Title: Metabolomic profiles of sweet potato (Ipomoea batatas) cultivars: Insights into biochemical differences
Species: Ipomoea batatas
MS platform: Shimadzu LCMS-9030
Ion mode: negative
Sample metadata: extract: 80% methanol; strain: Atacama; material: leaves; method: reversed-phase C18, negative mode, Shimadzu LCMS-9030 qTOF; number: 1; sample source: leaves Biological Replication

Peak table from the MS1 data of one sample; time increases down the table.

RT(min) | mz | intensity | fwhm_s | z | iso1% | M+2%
9.56 | 842.474 | 3.3e3 | 6 | 1 | 61 | 22
9.56 | 746.500 | 2.1e3 | 6 | - | - | -
9.57 | 757.532 | 1.6e3 | 5 | 1 | 34 | -
9.57 | 449.738 | 1.3e3 | 1 | - | - | -
9.59 | 895.509 | 1.2e3 | 7 | - | - | -
9.59 | 281.249 | 3.2e3 | 17 | - | - | -
9.59 | 413.307 | 3.0e3 | 7 | 1 | 38 | -
9.59 | 609.429 | 1.4e3 | 5 | - | - | -
9.60 | 653.231 | 1.8e3 | 18 | - | - | -
9.60 | 449.777 | 1.2e3 | 1 | - | - | -
9.61 | 449.792 | 1.7e3 | 2 | - | - | -
9.61 | 519.262 | 1.3e3 | 13 | - | - | -
9.61 | 585.243 | 3.7e3 | 19 | 1 | 34 | -
9.61 | 597.394 | 3.6e3 | 7 | 1 | 43 | -
9.62 | 549.194 | 4.3e3 | 15 | 1 | 38 | -
9.62 | 922.529 | 1.3e3 | 10 | - | - | -
9.63 | 282.190 | 1.3e3 | 4 | - | - | -
9.63 | 507.227 | 3.4e3 | 18 | - | - | -
9.63 | 449.839 | 1.4e3 | 1 | - | - | -
9.63 | 899.545 | 1.4e3 | 8 | - | - | -
9.63 | 609.395 | 1.5e3 | 6 | - | - | -
9.63 | 509.226 | 1.3e3 | 15 | - | - | -
9.64 | 449.713 | 1.9e3 | 1 | - | - | -
9.64 | 921.526 | 2.4e3 | 12 | - | - | -
9.64 | 534.245 | 1.3e3 | 12 | - | - | -
9.64 | 589.186 | 1.3e3 | 12 | - | - | -
9.64 | 450.842 | 1.1e3 | 6 | - | - | -
9.64 | 967.565 | 1.6e3 | 6 | 1 | 54 | -
9.65 | 603.202 | 1.9e3 | 14 | - | - | -
9.65 | 551.195 | 1.4e3 | 16 | - | - | -
9.65 | 599.392 | 1.4e3 | 8 | - | - | -
9.67 | 281.249 | 3.2e3 | 17 | - | - | -
9.67 | 397.333 | 1.5e3 | 8 | - | - | -
9.67 | 449.790 | 1.1e3 | 2 | - | - | -
9.67 | 713.497 | 1.1e3 | 10 | - | - | -
9.68 | 450.710 | 1.2e3 | 8 | 2 | 49 | -
9.69 | 449.422 | 1.4e3 | 15 | - | - | -
9.70 | 564.464 | 1.2e3 | 8 | - | - | -
9.70 | 712.494 | 2.0e3 | 17 | - | - | -
9.71 | 450.736 | 1.2e3 | 10 | - | - | -
9.72 | 312.299 | 1.9e3 | 6 | - | - | -
9.75 | 449.715 | 1.2e3 | 4 | - | - | -
9.76 | 526.361 | 1.3e3 | 54 | - | - | -
9.79 | 862.501 | 1.5e3 | 9 | 1 | 58 | -
9.80 | 776.555 | 1.2e3 | 12 | - | - | -
9.81 | 527.356 | 1.5e3 | 60 | - | - | -
9.81 | 473.158 | 1.5e3 | 3 | - | - | -
9.82 | 730.549 | 1.5e3 | 6 | - | - | -
9.83 | 525.358 | 2.8e3 | 75 | - | - | -
9.83 | 766.526 | 1.5e3 | 6 | - | - | -
9.84 | 281.181 | 2.3e3 | 1 | - | - | -
9.87 | 117.928 | 1.4e3 | 19 | - | - | -
9.89 | 458.376 | 4.1e3 | 68 | 1 | 38 | -
9.90 | 449.415 | 1.2e3 | 1 | - | - | -
9.91 | 633.439 | 1.6e3 | 7 | - | - | -
9.91 | 473.174 | 1.1e3 | 1 | - | - | -
9.92 | 538.477 | 1.2e3 | 14 | - | - | -
9.92 | 480.310 | 1.8e3 | 12 | - | - | -
9.93 | 337.312 | 2.7e3 | 7 | 1 | 25 | -
9.94 | 281.178 | 2.1e3 | 4 | - | - | -
9.97 | 281.186 | 1.1e3 | 3 | - | - | -
10.03 | 439.322 | 1.4e3 | 6 | - | - | -
10.04 | 311.202 | 2.6e3 | 90 | - | - | -
10.06 | 193.051 | 3.7e3 | 133 | 1 | 12 | -
10.07 | 614.411 | 1.8e3 | 8 | - | - | -
10.11 | 550.405 | 2.0e3 | 105 | - | - | -
10.11 | 711.343 | 1.2e3 | 14 | - | - | -
10.13 | 710.341 | 3.9e3 | 11 | - | - | -
10.14 | 519.406 | 2.1e3 | 10 | - | - | -
10.14 | 515.279 | 1.9e3 | 18 | - | - | -
10.19 | 248.961 | 1.4e3 | 38 | - | - | -
10.19 | 981.807 | 1.2e3 | 7 | - | - | -
10.19 | 999.575 | 3.2e3 | 6 | - | - | -
10.20 | 982.470 | 1.1e3 | 2 | 3 | 137 | -
10.21 | 721.367 | 2.5e3 | 7 | - | - | -
10.21 | 983.765 | 1.3e3 | 3 | - | - | -
10.21 | 985.594 | 2.2e3 | 9 | - | - | -
10.22 | 657.351 | 1.7e3 | 10 | - | - | -
10.22 | 722.370 | 1.1e3 | 6 | - | - | -
10.22 | 476.287 | 2.3e3 | 11 | - | - | -
10.22 | 369.338 | 1.1e3 | 8 | - | - | -
10.22 | 675.361 | 1.9e3 | 11 | - | - | -
10.23 | 852.525 | 1.7e3 | 27 | - | - | -
10.25 | 853.523 | 1.1e3 | 26 | - | - | -
10.25 | 851.522 | 2.3e3 | 26 | - | - | -
10.26 | 982.777 | 1.4e3 | 2 | - | - | -
10.27 | 621.307 | 1.3e3 | 11 | - | - | -
10.31 | 459.349 | 1.4e3 | 7 | - | - | -
10.38 | 810.525 | 1.2e3 | 6 | - | - | -
10.39 | 808.536 | 4.5e3 | 12 | - | - | -
10.39 | 775.534 | 4.5e3 | 12 | 1 | 51 | 17
10.39 | 752.519 | 1.7e3 | 13 | - | - | -
10.40 | 830.474 | 2.3e3 | 12 | - | - | -
10.40 | 827.535 | 3.1e3 | 13 | - | - | -
10.40 | 809.540 | 2.1e3 | 7 | - | - | -
10.41 | 816.503 | 1.5e3 | 12 | - | - | -
10.41 | 842.495 | 2.0e3 | 13 | - | - | -
10.42 | 812.464 | 2.3e3 | 12 | 1 | 65 | -
10.42 | 847.497 | 2.1e3 | 12 | - | - | -
10.43 | 549.402 | 4.2e3 | 120 | - | - | -
10.44 | 831.478 | 1.6e3 | 9 | 1 | 41 | -
10.47 | 843.499 | 1.2e3 | 13 | - | - | -
10.53 | 957.582 | 2.3e3 | 7 | 1 | 73 | -
10.54 | 817.510 | 1.1e3 | 11 | - | - | -
10.58 | 415.322 | 1.5e3 | 8 | - | - | -
10.58 | 538.477 | 1.2e3 | 27 | - | - | -
10.65 | 809.499 | 1.9e3 | 9 | - | - | -
10.65 | 821.534 | 1.7e3 | 8 | - | - | -
10.67 | 810.506 | 1.2e3 | 10 | - | - | -
10.67 | 811.500 | 1.1e3 | 7 | - | - | -
10.82 | 529.463 | 4.1e3 | 23 | 1 | 41 | -
10.82 | 367.359 | 1.5e3 | 11 | - | - | -
10.88 | 112.985 | 2.1e3 | 80 | - | - | -
10.91 | 689.497 | 2.4e3 | 14 | - | - | -
10.96 | 760.559 | 1.5e3 | 9 | - | - | -
10.97 | 785.563 | 1.1e3 | 8 | - | - | -
11.01 | 784.560 | 1.9e3 | 8 | - | - | -
11.10 | 819.528 | 4.3e3 | 9 | 1 | 54 | 20
11.11 | 985.604 | 2.3e3 | 8 | - | - | -
11.11 | 604.462 | 1.4e3 | 12 | - | - | -
11.12 | 973.568 | 2.0e3 | 9 | - | - | -
11.13 | 383.354 | 2.1e3 | 8 | 1 | 39 | -
11.13 | 974.571 | 1.2e3 | 10 | - | - | -
11.13 | 938.595 | 1.3e3 | 8 | - | - | -
11.14 | 975.569 | 1.1e3 | 9 | - | - | -
11.15 | 937.591 | 2.0e3 | 8 | - | - | -
11.15 | 441.338 | 1.1e3 | 7 | - | - | -
11.17 | 451.284 | 1.5e3 | 10 | - | - | -
11.22 | 659.262 | 1.8e3 | 20 | 1 | 34 | -
11.23 | 134.894 | 1.3e3 | 8 | - | - | -
11.26 | 144.923 | 1.6e3 | 29 | - | - | -
11.33 | 390.874 | 1.1e3 | 13 | - | - | -
11.33 | 242.943 | 1.7e3 | 21 | - | - | -
11.35 | 322.887 | 1.4e3 | 14 | - | - | -
11.35 | 192.929 | 1.3e3 | 22 | - | - | -
11.35 | 304.914 | 2.4e3 | 14 | - | - | -
11.38 | 328.881 | 1.2e3 | 9 | - | - | -
11.38 | 372.902 | 1.2e3 | 12 | - | - | -
11.42 | 138.869 | 1.1e3 | 10 | - | - | -
11.45 | 182.860 | 1.1e3 | 10 | - | - | -
11.46 | 136.872 | 1.3e3 | 18 | - | - | -
11.46 | 178.865 | 1.2e3 | 5 | - | - | -
11.47 | 168.836 | 3.0e3 | 21 | - | - | -
11.48 | 174.828 | 2.1e3 | 20 | - | - | -
11.49 | 172.831 | 3.8e3 | 20 | - | - | -
11.49 | 180.862 | 1.5e3 | 16 | - | - | -
11.49 | 134.874 | 1.1e3 | 6 | - | - | -
11.50 | 170.833 | 4.7e3 | 20 | - | - | -
11.51 | 243.987 | 1.6e3 | 9 | - | - | -
11.55 | 388.874 | 1.4e3 | 9 | - | - | -
11.58 | 320.886 | 3.4e3 | 16 | - | - | -
11.58 | 307.859 | 1.2e3 | 2 | - | - | -
11.60 | 324.889 | 1.1e3 | 1 | - | - | -
11.61 | 326.904 | 1.1e3 | 21 | - | - | -
11.62 | 229.874 | 1.2e3 | 13 | - | - | -
11.63 | 328.836 | 1.3e3 | 4 | - | - | -
11.64 | 221.947 | 2.8e3 | 16 | - | - | -
11.64 | 211.918 | 2.0e3 | 10 | - | - | -
11.65 | 328.830 | 1.2e3 | 4 | - | - | -
11.65 | 298.805 | 1.6e3 | 13 | - | - | -
11.65 | 466.817 | 1.5e3 | 16 | - | - | -
11.65 | 306.829 | 1.2e3 | 11 | - | - | -
11.66 | 328.830 | 1.2e3 | 4 | - | - | -
11.66 | 330.807 | 1.2e3 | 2 | - | - | -
11.66 | 182.897 | 1.2e3 | 9 | - | - | -
11.66 | 314.851 | 1.1e3 | 13 | - | - | -
11.67 | 322.880 | 3.5e3 | 16 | - | - | -
11.68 | 328.834 | 1.9e3 | 2 | - | - | -
11.68 | 472.834 | 1.7e3 | 18 | - | - | -
11.68 | 352.854 | 1.3e3 | 19 | - | - | -
11.68 | 240.911 | 1.6e3 | 28 | - | - | -
11.68 | 312.853 | 2.1e3 | 20 | - | - | -
11.69 | 180.899 | 3.1e3 | 29 | - | - | -
11.69 | 424.819 | 1.5e3 | 24 | - | - | -
11.69 | 145.931 | 1.2e3 | 14 | - | - | -
11.70 | 258.916 | 2.3e3 | 27 | - | - | -
11.70 | 406.860 | 1.2e3 | 15 | - | - | -
11.70 | 400.775 | 1.2e3 | 6 | - | - | -
11.71 | 324.889 | 1.3e3 | 6 | - | - | -
11.71 | 538.750 | 1.3e3 | 3 | - | - | -
11.72 | 330.809 | 1.1e3 | 4 | - | - | -
11.72 | 338.870 | 2.8e3 | 15 | - | - | -
11.72 | 396.828 | 1.1e3 | 16 | - | - | -
11.73 | 342.819 | 2.4e3 | 19 | - | - | -
11.74 | 470.826 | 1.9e3 | 14 | - | - | -
11.75 | 344.828 | 1.3e3 | 5 | - | - | -
11.75 | 556.722 | 1.2e3 | 12 | - | - | -
11.75 | 498.784 | 1.5e3 | 13 | - | - | -
11.76 | 410.804 | 3.0e3 | 15 | 1 | 17 | -
11.76 | 338.872 | 2.5e3 | 3 | - | - | -
11.76 | 408.792 | 1.4e3 | 1 | - | - | -
11.76 | 102.948 | 1.3e3 | 19 | - | - | -
11.77 | 316.802 | 1.4e3 | 14 | - | - | -
11.77 | 262.858 | 2.1e3 | 15 | - | - | -
11.77 | 478.790 | 1.2e3 | 16 | - | - | -
11.77 | 191.931 | 1.1e3 | 15 | - | - | -
11.78 | 400.775 | 1.2e3 | 8 | - | - | -
11.78 | 344.824 | 1.3e3 | 3 | - | - | -
11.78 | 474.774 | 1.1e3 | 11 | - | - | -
11.78 | 456.756 | 1.6e3 | 16 | - | - | -
